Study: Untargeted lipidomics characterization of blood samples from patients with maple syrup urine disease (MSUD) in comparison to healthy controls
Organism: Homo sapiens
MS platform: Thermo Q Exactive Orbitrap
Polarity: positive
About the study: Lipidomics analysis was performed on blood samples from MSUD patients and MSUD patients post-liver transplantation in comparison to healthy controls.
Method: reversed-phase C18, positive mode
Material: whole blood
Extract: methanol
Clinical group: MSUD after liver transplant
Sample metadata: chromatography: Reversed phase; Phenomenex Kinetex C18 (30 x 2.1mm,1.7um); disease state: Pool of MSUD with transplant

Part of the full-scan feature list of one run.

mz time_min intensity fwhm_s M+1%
824.912 0.30 2.2e5 6 -
948.766 0.30 2.1e5 5 -
231.989 0.30 2.1e5 7 -
696.851 0.30 2.1e5 5 -
278.881 0.30 1.9e5 7 -
440.857 0.30 1.9e5 5 -
155.783 0.30 1.9e5 5 -
408.824 0.30 1.8e5 6 -
904.781 0.30 1.7e5 5 -
402.919 0.30 1.7e5 5 -
922.890 0.30 1.5e5 6 -
542.884 0.30 1.5e5 9 -
572.812 0.30 1.5e5 5 -
146.019 0.30 1.4e5 9 -
222.940 0.30 1.2e5 7 -
532.844 0.30 1.2e5 6 -
724.802 0.32 3.2e5 5 -
598.874 0.32 2.8e5 5 -
392.832 0.32 2.7e5 6 -
391.188 0.32 2.6e5 5 -
614.848 0.32 2.6e5 6 -
238.914 0.32 2.4e5 6 -
140.936 0.32 1.9e5 6 -
318.879 0.32 1.7e5 6 -
482.886 0.32 1.7e5 6 -
972.811 0.32 1.6e5 6 -
580.863 0.32 1.4e5 6 -
408.806 0.32 1.2e5 5 -
223.025 0.34 3.3e5 9 -
450.322 0.34 2.8e5 4 -
283.050 0.34 2.8e5 4 -
376.930 0.34 2.1e5 6 -
207.051 0.34 2.1e5 10 -
209.009 0.34 2.0e5 6 -
228.196 0.34 1.8e5 5 -
360.956 0.34 1.6e5 9 -
413.171 0.34 1.4e5 10 -
193.035 0.34 1.2e5 6 -
431.183 0.34 1.1e5 5 -
278.952 0.36 3.0e5 13 -
